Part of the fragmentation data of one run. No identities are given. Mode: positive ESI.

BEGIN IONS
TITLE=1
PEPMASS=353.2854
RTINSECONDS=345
313.2985 100
261.0260 76
274.0765 61
129.0711 58
331.2617 55
164.0820 53
318.1742 48
131.0862 47
331.3018 47
311.2222 45
162.1086 39
332.3056 34
274.1924 27
END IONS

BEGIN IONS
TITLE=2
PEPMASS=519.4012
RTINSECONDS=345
519.4055 100
239.1625 84
517.3826 53
303.2335 16
321.2400 12
322.2501 8
237.1415 7
293.2106 7
505.4189 7
503.4099 6
377.2662 6
517.2607 6
469.4067 6
219.1392 6
487.4107 6
391.3608 5
391.2787 5
517.1896 4
161.2093 4
149.0959 4
95.0853 4
240.1687 4
266.2118 4
304.2392 4
112.0351 4
423.1345 4
478.2754 4
441.3734 4
END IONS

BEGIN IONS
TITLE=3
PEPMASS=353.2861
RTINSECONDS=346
123.0477 100
331.3027 98
313.2869 90
145.1001 65
340.6935 62
308.2892 53
295.2938 52
351.2142 48
111.0614 45
266.1391 45
211.1855 42
295.9037 42
296.3086 42
207.1365 40
249.1168 38
149.1349 35
333.3058 35
350.1413 35
235.2400 33
82.0614 30
228.1191 30
END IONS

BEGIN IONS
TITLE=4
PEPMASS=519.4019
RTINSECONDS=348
519.4002 100
239.1631 82
303.2323 18
240.1668 12
517.3832 9
503.4108 3
237.1463 3
257.1768 3
505.4267 2
304.2297 2
303.1977 2
405.2928 2
END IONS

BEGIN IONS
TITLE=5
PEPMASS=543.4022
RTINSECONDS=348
543.4018 100
261.1451 20
541.3871 8
540.5327 7
541.5379 5
224.1757 4
467.8457 4
265.1847 4
540.3401 4
325.2310 3
509.0512 3
215.0860 3
321.2494 3
139.0385 3
183.0983 3
262.1451 2
319.2100 2
523.4042 2
264.1534 2
181.0846 2
139.1153 2
387.4656 2
245.1584 2
327.2147 2
399.2431 2
283.2675 2
483.3422 2
541.2529 2
END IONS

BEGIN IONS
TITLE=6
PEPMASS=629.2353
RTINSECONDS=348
331.1047 100
629.2320 59
343.1041 42
332.1045 31
344.1092 10
299.1382 7
557.4688 5
626.4043 5
265.0361 4
199.0279 4
283.1154 4
355.0689 4
137.0097 3
196.1499 3
241.0990 3
439.7864 3
283.2643 3
440.2552 3
555.4390 3
589.3660 3
627.3781 3
300.1032 3
299.0627 3
313.0969 3
309.1237 3
572.2563 3
207.0312 3
625.3956 3
END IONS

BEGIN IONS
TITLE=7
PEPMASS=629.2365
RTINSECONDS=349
331.1018 100
629.2336 74
343.1013 51
332.1051 17
283.1059 9
331.1404 9
344.1363 8
627.5331 7
595.4108 6
344.1032 6
299.0680 6
436.9516 6
574.4638 6
627.3741 5
262.1066 5
582.8846 5
99.0765 5
299.1059 5
356.0697 5
595.2582 5
189.9930 5
459.3369 5
300.1220 4
321.1283 4
349.2493 4
597.4656 4
137.0058 4
296.0429 4
END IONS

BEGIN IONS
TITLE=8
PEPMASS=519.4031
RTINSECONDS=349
239.1615 100
519.4034 62
303.2298 23
503.4094 9
517.3727 8
193.1663 7
240.1640 7
516.3657 6
223.1803 6
295.1633 6
517.4615 5
163.1080 5
231.1415 5
279.2361 5
355.1424 5
280.9643 5
80.9470 4
255.1567 4
248.1254 4
228.1466 4
304.9580 4
83.0837 4
291.2697 4
442.3003 4
516.4158 4
197.1650 4
225.1506 4
323.2336 4
END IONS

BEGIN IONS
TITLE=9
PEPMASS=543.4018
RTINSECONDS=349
543.4049 100
261.1459 22
541.5380 7
540.5363 5
523.4344 4
524.9134 4
284.3009 3
296.2979 3
356.2645 3
296.1456 3
451.2877 3
267.1886 3
440.2372 3
94.9435 3
469.3087 3
541.2339 3
305.1377 3
262.1469 3
437.2387 3
528.4771 3
257.2609 2
287.1166 2
311.2866 2
429.3070 2
525.3944 2
162.9076 2
352.7974 2
505.4387 2
END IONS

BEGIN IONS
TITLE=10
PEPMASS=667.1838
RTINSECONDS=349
631.1636 100
667.1862 46
632.1609 36
639.1815 18
633.1690 17
665.4337 16
331.1042 15
629.2332 13
629.1631 12
664.1491 12
604.1620 12
643.5880 12
630.2222 12
650.1696 11
406.3321 10
343.1035 10
601.5593 10
521.2894 10
459.3922 9
624.1863 9
651.1849 9
663.1948 9
573.1444 9
586.1577 9
630.5170 9
490.3301 9
664.4766 9
332.1040 9
END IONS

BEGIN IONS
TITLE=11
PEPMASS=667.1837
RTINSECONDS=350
631.1643 100
632.1678 38
667.1795 29
665.5309 18
629.2407 17
664.5231 14
331.1020 14
343.1056 12
649.1881 11
650.1793 10
663.1436 9
639.1815 8
629.1626 7
604.1978 7
649.1538 7
633.1536 7
664.4350 7
588.1324 6
643.5828 6
429.1437 6
443.3553 6
527.2418 6
281.2123 6
514.1240 6
606.3904 6
547.2050 6
574.1553 6
619.2592 5
END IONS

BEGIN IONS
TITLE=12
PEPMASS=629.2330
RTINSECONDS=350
331.1040 100
629.2330 36
343.1039 28
344.1065 9
221.1487 8
627.4355 8
343.1394 7
566.3832 7
138.0121 6
441.1968 6
392.3215 6
589.3517 6
567.3370 6
284.8100 6
611.3039 6
300.1197 6
447.1548 6
493.3177 5
297.1768 5
391.3087 5
443.3182 5
445.1276 5
347.1738 5
592.4134 5
125.8905 5
332.1015 5
336.1437 5
371.3001 4
END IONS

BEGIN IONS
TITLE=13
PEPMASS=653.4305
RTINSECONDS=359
391.1969 100
653.4318 47
392.2053 25
389.1725 20
299.2545 19
393.1931 19
651.4300 17
373.1869 17
485.3533 17
621.4423 16
221.7532 14
299.0826 14
577.0839 13
92.9817 13
293.2428 12
316.8589 12
573.2344 12
607.2615 12
169.0992 11
213.0490 11
619.4122 11
368.0157 11
387.7835 11
283.0838 11
394.2009 10
591.3703 10
170.0309 9
196.8649 9
END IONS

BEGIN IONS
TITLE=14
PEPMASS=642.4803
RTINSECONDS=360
361.2394 100
642.4772 91
639.4366 41
191.9257 40
487.4492 36
500.3708 36
362.2329 33
419.1959 30
82.9444 29
277.0661 29
558.9644 29
284.2701 28
533.2283 28
90.9752 26
600.9207 26
343.2190 25
446.7422 25
261.0746 25
543.4254 23
184.8953 22
599.4916 22
419.9633 21
610.4099 21
640.3170 21
403.1693 20
640.4565 20
273.2107 19
281.0547 19
END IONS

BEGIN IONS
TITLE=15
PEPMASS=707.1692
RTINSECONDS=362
707.1683 100
646.4311 11
224.0366 9
223.0664 8
663.2719 7
371.0881 7
431.0840 7
459.0907 6
175.0264 6
357.0919 6
342.7607 5
458.3665 5
219.1326 5
273.8045 5
432.0768 5
585.3034 5
205.0103 5
529.7888 5
643.9950 5
429.7851 4
645.4136 4
645.4973 4
690.3099 4
705.3440 4
705.4119 4
299.0722 4
492.7967 4
503.6908 4
END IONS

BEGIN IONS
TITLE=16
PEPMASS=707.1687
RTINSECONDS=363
707.1679 100
373.1028 8
287.0089 4
297.0808 4
357.0667 4
371.1053 3
447.1121 3
225.0482 2
223.0654 2
299.0864 2
429.1021 2
446.1153 2
647.5728 2
445.1227 2
356.0720 2
188.0489 2
653.3784 2
363.0374 2
703.5471 2
439.1258 1
192.0028 1
199.0773 1
255.0557 1
301.0739 1
675.3967 1
680.2614 1
199.0195 1
359.0276 1
END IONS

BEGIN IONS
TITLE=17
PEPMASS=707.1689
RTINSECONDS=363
707.1682 100
373.1037 6
355.0684 4
372.1029 4
371.0981 3
559.4900 3
356.0652 2
342.0175 2
430.0866 2
445.1200 2
433.0081 2
705.5511 2
343.0237 2
302.0542 2
668.1955 2
359.0308 2
654.0005 2
384.1437 2
578.3945 2
506.1216 1
359.0796 1
538.8385 1
299.0660 1
633.1522 1
413.3974 1
431.0822 1
661.5035 1
432.0749 1
END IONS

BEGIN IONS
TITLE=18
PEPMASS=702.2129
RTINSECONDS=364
371.1044 100
355.0728 96
445.1276 76
223.0647 67
429.0893 42
299.0712 32
297.0805 31
372.1062 26
374.0993 24
373.0947 24
447.1309 24
225.0391 23
430.0954 23
432.0890 22
285.0078 21
356.0685 21
226.0419 20
281.0496 18
267.0038 17
301.0682 16
361.1926 16
519.1480 16
643.9833 16
357.0660 15
663.4476 15
416.7241 15
224.0630 15
699.4987 15
END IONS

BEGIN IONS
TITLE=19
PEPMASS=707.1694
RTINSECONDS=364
707.1704 100
374.0951 5
356.0695 4
432.0933 4
371.1144 4
373.0784 4
387.0885 4
506.1281 3
522.1455 3
646.3124 3
299.0666 3
354.2642 3
645.4570 3
643.4308 3
542.6650 3
664.4486 3
435.8234 3
448.0889 3
297.0866 3
446.1375 2
372.1252 2
376.3019 2
382.7735 2
647.4680 2
387.6501 2
466.8217 2
632.3729 2
298.0819 2
END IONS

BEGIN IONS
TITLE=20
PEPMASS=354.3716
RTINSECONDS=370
90.9747 100
332.3082 92
80.9474 65
315.2348 64
111.1161 59
253.0711 54
196.8632 52
229.0529 51
284.2933 51
293.8750 51
337.2668 51
81.0688 48
85.0978 48
319.3080 48
297.9954 44
313.9273 43
END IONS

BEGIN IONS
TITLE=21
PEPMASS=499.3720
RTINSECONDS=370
499.3770 100
284.8129 17
171.0254 15
180.8747 14
90.9765 11
118.9755 11
121.1060 10
149.1324 10
155.0347 10
424.1909 10
497.2806 10
81.0694 10
483.3427 9
165.9343 9
328.9462 9
413.1754 9
463.4594 8
285.8186 7
411.3067 7
475.4037 7
314.8638 7
329.1650 6
399.3999 6
441.3144 6
497.5091 6
323.8415 5
END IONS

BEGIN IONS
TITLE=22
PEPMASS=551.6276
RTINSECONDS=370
551.6299 100
549.4564 22
298.3393 21
299.3124 14
295.2589 13
149.0941 13
251.1416 13
215.1705 12
296.3071 12
353.9480 12
296.2623 12
167.1417 11
177.0927 11
419.3701 11
438.1891 11
495.0996 11
539.3209 11
383.2626 11
268.9567 10
276.8849 10
281.3079 10
282.3026 10
89.0600 10
474.2388 10
195.1398 9
287.2110 9
458.3064 9
469.3252 9
END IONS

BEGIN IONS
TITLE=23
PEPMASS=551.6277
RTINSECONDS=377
444.7540 100
550.0654 96
190.8978 88
549.3701 88
321.0046 85
380.7743 73
386.7794 69
549.0650 69
298.3453 67
370.7887 67
531.0190 67
548.4388 67
282.2851 63
466.1974 63
355.0665 56
279.2065 54
490.8781 54
386.8761 52
535.5200 50
505.0331 46
188.7790 42
212.8162 40
362.1180 40
535.2759 40
548.3841 38
465.3009 33
END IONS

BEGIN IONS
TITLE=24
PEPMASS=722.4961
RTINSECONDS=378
685.4374 100
686.4340 47
663.4543 20
551.3288 12
664.4605 11
607.3888 9
439.2081 8
495.2635 8
496.2737 4
181.9989 3
663.3901 3
541.6852 3
665.4514 3
683.3485 3
608.3977 3
401.9481 3
327.0871 3
269.1110 2
229.0705 2
683.3961 2
698.7833 2
435.9713 2
687.4311 2
80.9427 2
393.8307 2
556.9584 2
577.4304 2
679.1951 2
END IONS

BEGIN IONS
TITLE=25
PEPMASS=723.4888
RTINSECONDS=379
685.4380 100
686.4421 36
663.4543 26
607.3894 8
551.3331 8
664.4558 7
665.4568 6
552.3324 5
687.4374 5
495.2607 3
439.2032 3
383.1372 3
685.3283 2
END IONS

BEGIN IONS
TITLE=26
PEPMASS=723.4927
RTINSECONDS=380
685.4366 100
686.4407 35
663.4476 13
687.4341 6
664.4680 4
551.3327 4
439.2054 3
607.3813 3
440.2097 3
608.3897 2
495.2678 2
END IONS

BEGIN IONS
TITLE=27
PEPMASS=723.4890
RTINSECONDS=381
685.4374 100
686.4393 34
663.4548 13
687.4410 5
664.4560 5
608.4004 5
607.4045 4
551.3350 4
607.3783 3
439.2019 3
495.2603 2
107.9678 2
552.3328 2
721.4999 2
END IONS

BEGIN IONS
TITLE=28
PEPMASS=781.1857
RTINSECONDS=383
781.1863 100
373.1047 10
372.1068 7
355.0697 6
371.1005 6
446.1115 6
281.0495 5
358.0655 5
223.0691 5
360.0233 5
225.0418 4
445.1100 4
221.0830 4
356.0754 3
447.0909 3
504.1227 3
547.0040 3
503.1067 3
429.3567 3
370.7526 3
430.0542 3
374.1093 3
507.0700 3
612.3738 3
430.0940 3
766.2446 2
505.1056 2
181.1470 2
END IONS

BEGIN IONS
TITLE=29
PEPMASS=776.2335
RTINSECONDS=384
355.0695 100
371.1000 65
356.0702 57
446.1162 40
373.1041 36
299.0731 36
429.0850 35
445.1174 29
372.1067 28
281.0550 19
223.0634 17
447.1034 17
417.0369 16
266.9973 16
503.1177 15
116.1101 14
342.0262 14
359.0311 14
297.0913 14
326.7779 13
360.0343 13
430.0867 13
300.0744 13
167.0554 12
170.9111 12
206.8870 12
242.8473 12
298.0891 12
END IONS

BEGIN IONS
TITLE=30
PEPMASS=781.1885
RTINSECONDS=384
781.1865 100
355.0730 11
356.0703 8
372.1043 7
373.0960 7
446.1211 7
371.1025 6
299.0591 5
445.1251 5
357.0640 4
447.1198 4
223.0648 4
431.0851 3
268.0004 3
281.0541 3
300.0645 3
359.0741 3
297.0816 3
286.0105 3
359.0433 3
615.7460 3
457.9486 3
432.0839 3
361.0230 2
277.9053 2
343.0244 2
764.4713 2
115.0882 2
END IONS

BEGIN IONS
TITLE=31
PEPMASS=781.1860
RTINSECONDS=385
781.1888 100
372.1032 10
373.1027 9
281.0541 8
445.1230 6
355.0711 6
447.1260 6
374.0982 6
431.0879 6
357.0638 6
743.2028 6
505.1027 5
306.8318 5
446.1208 5
356.0692 5
429.0836 5
375.0930 4
239.1010 3
254.8264 3
358.0888 3
243.9487 3
520.1465 3
156.9898 3
298.0877 3
297.0713 3
113.0692 3
266.9988 3
269.9891 3
END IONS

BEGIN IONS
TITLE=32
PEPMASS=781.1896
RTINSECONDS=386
781.1902 100
355.0634 11
357.0717 10
371.1057 10
356.0747 10
124.0867 9
503.1065 8
571.6960 7
685.0056 7
184.8910 7
258.8228 7
417.0290 6
768.4335 6
664.7997 6
299.0565 6
300.0537 6
372.7100 6
359.0578 6
756.9640 6
432.0934 5
627.4312 5
391.1181 5
430.0847 5
608.8135 5
613.4706 5
156.9903 5
437.9939 5
619.4954 5
END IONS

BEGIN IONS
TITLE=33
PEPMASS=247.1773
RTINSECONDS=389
124.0862 100
125.0896 13
148.0871 12
80.9473 11
180.8755 8
189.1190 6
205.9983 6
188.9967 6
149.0801 6
181.9781 5
107.9661 5
124.0615 5
96.0554 4
END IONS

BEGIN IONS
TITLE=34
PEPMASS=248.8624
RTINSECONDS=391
124.0873 100
80.9463 18
165.1149 14
82.9426 8
125.0921 8
247.1186 7
189.1185 7
END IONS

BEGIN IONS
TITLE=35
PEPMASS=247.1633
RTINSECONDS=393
124.0869 100
80.9463 23
125.0911 16
206.1366 11
199.9905 7
235.8953 5
160.9841 4
128.9642 4
187.9996 3
END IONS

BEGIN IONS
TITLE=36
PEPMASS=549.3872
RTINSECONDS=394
549.3878 100
135.0025 24
380.1961 20
190.9002 17
276.8755 15
287.0396 15
279.2210 14
216.9391 14
235.0530 13
538.4335 13
447.1733 13
547.3666 13
353.2783 12
546.4271 12
90.9817 12
193.0147 12
321.8177 12
411.1163 12
351.1767 12
467.1418 12
179.9749 11
271.1171 11
542.1700 11
547.4703 11
236.9063 10
220.0414 10
389.9753 10
507.9698 10
END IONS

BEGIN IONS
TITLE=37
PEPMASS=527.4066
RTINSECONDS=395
527.4068 100
525.2828 18
484.9600 14
107.9647 13
248.8158 13
188.9080 13
393.0489 13
524.3799 13
216.9180 12
510.1376 12
192.9434 11
208.9230 11
487.7934 11
508.4226 11
513.3953 11
187.9876 10
233.9185 10
190.8983 10
469.0256 10
277.8129 9
326.9072 9
275.8773 9
276.8619 9
342.9838 9
510.4797 9
524.4903 9
286.8295 8
505.2407 8
END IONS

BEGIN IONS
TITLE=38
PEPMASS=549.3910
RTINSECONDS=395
549.3844 100
359.0379 45
296.2578 38
373.1742 37
80.9469 33
283.2807 33
252.1397 32
427.3129 32
485.4001 32
283.1193 31
501.8550 31
240.9558 28
309.1982 27
267.9418 26
275.1709 24
515.3112 24
547.3886 24
146.9350 23
361.2001 23
517.4749 23
82.9447 22
392.7800 21
431.1068 21
451.3242 21
547.3298 21
255.0277 20
307.0217 20
490.2445 19
END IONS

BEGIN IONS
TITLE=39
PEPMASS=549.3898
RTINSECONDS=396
549.3855 100
353.2634 70
190.9003 67
415.1149 44
311.3064 42
140.0649 39
289.8430 39
379.1572 37
269.8321 35
280.8223 35
254.8321 32
232.0559 31
288.8131 31
336.9791 30
372.8226 30
505.2978 30
283.1571 28
547.4072 28
284.8053 27
511.0025 27
326.7222 26
152.0698 25
490.4654 25
547.3640 25
546.6970 22
356.6969 21
373.0755 21
513.3826 21
END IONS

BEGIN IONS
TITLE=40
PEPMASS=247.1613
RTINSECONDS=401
124.0882 100
80.9444 12
148.0865 6
125.0920 5
177.0949 4
197.9968 4
116.9772 4
164.9703 4
204.9959 3
82.9412 3
224.9985 2
166.9387 2
END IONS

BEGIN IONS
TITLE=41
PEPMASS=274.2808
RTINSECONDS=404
251.8761 100
98.9197 89
231.1027 83
107.9628 70
256.2661 70
124.0889 68
END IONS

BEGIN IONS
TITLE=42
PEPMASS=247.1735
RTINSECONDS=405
124.0872 100
148.0851 24
206.1455 14
165.1147 13
200.0443 12
80.9469 8
160.9804 8
232.8749 7
129.0492 6
END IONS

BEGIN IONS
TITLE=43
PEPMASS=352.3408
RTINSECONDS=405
329.3237 100
352.3399 45
99.0645 21
87.0615 19
127.0946 17
91.0559 10
330.7634 7
93.0380 7
76.0243 6
231.2202 6
245.2256 6
265.1745 6
88.0642 6
99.1148 6
148.9810 6
168.1958 6
85.0463 6
230.1429 6
106.0501 5
97.1024 5
75.0246 5
129.0881 5
284.8136 5
293.1208 5
125.1330 5
191.0337 5
301.2886 5
82.9444 4
END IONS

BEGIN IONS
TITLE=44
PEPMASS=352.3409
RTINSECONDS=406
329.3250 100
352.3401 47
111.1153 27
90.9765 15
93.0370 15
119.0884 15
330.3286 15
189.1681 13
75.0254 12
350.2219 11
293.2084 10
91.0572 10
292.1261 9
128.0955 9
206.1138 9
99.0612 8
198.8661 8
113.1253 8
312.3063 8
161.1342 8
190.8947 8
175.1487 8
201.0580 8
87.0628 7
216.9245 7
273.2675 5
235.0422 5
297.1405 5
END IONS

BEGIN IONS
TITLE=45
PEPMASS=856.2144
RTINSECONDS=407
856.2098 100
355.0717 20
357.0691 19
372.0981 19
447.1248 18
356.0701 17
642.5630 16
299.0635 14
373.1107 14
503.1349 14
371.1017 13
80.9465 12
691.8581 12
773.4196 10
223.0806 10
739.3315 10
836.9719 10
430.1038 10
751.5906 10
399.3565 10
287.0033 9
373.0839 9
710.8366 9
281.0528 9
330.8956 9
341.0185 9
415.0274 9
474.7876 9
END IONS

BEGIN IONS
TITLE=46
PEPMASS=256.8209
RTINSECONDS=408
80.9471 100
90.9765 80
82.9424 73
138.9061 41
255.2557 22
144.9922 21
140.9017 20
216.0506 20
198.8582 19
255.0645 19
129.0916 18
83.0207 16
129.9897 15
161.9700 15
109.1017 14
156.9204 14
239.1470 13
217.9822 13
101.0584 12
187.0728 11
191.9991 11
251.9173 11
237.1508 11
83.0822 10
103.0826 10
141.9505 10
107.0822 10
212.2389 10
END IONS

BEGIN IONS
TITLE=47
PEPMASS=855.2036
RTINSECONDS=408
855.2066 100
355.0681 22
372.1014 22
357.0684 15
373.1013 11
371.1083 11
430.0962 10
447.1198 9
852.2670 9
341.0085 7
504.1073 7
299.0725 6
342.0238 6
817.2189 6
360.0364 6
356.0728 6
358.0701 6
445.1307 6
853.2531 6
256.8207 5
448.1180 5
298.0833 5
346.8891 5
266.9947 5
343.0034 5
286.0203 5
147.0565 4
446.1139 4
END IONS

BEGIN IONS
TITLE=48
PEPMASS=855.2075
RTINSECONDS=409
855.2032 100
356.0727 16
355.0622 14
372.1041 10
224.0730 8
447.1275 8
244.8474 7
431.0821 7
240.0982 6
281.0635 6
357.0433 6
313.0579 6
371.1051 6
250.9623 6
853.2436 6
373.1074 5
329.2360 5
445.1206 5
340.0356 5
613.0016 5
297.0825 4
480.8040 4
503.1251 4
252.9647 4
221.0947 4
357.0670 4
570.8463 4
363.7998 4
END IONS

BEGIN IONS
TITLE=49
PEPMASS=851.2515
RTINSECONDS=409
371.1036 100
429.0944 59
355.0708 47
359.0334 36
445.1194 32
80.9459 29
356.0695 27
285.0056 21
299.0702 21
357.0709 21
267.0147 21
228.9258 19
430.1039 17
432.0833 16
373.1042 16
283.0742 15
493.1236 15
149.0432 14
211.1218 14
224.0608 13
358.0844 13
216.9193 13
349.1634 13
816.2103 13
157.1226 12
236.9844 12
325.2393 12
468.7096 12
END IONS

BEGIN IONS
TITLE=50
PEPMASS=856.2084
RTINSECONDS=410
856.2000 100
357.0797 54
371.1020 42
239.0984 33
327.1461 24
223.0820 23
355.0800 23
373.0924 23
386.7798 22
852.5333 22
708.4670 22
244.9111 21
247.1681 21
372.0198 21
486.7020 21
652.2087 21
615.5063 20
194.1139 19
341.8036 19
454.7724 18
726.9878 18
218.9182 18
295.1438 18
471.8948 18
434.8075 17
780.2072 17
853.5439 17
223.1345 16
END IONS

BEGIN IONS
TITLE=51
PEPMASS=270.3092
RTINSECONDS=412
254.2484 100
80.9470 53
94.0397 47
144.0904 40
238.2206 40
210.0065 37
211.9875 32
233.0399 32
END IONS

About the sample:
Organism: Homo sapiens
Acquired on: maXis
Study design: Human blood plasma was collected over time after a dose of probe drugs (omeprazole, dextromethorphan, caffeine, midazolam) before and after antibiotic treatment to test how the gut microbiome affects drug metabolism. The data also serve to test ion identity networking.
Preparation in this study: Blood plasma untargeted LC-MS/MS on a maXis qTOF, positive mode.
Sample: time: 060 min after dosing; material: blood plasma; treatment: probe drugs (omeprazole, dextromethorphan, caffeine, midazolam); method: LC-MS/MS positive mode maXis; clinical group: after antibiotics
Dataset: INN - Drug Metabolism Blood
MassIVE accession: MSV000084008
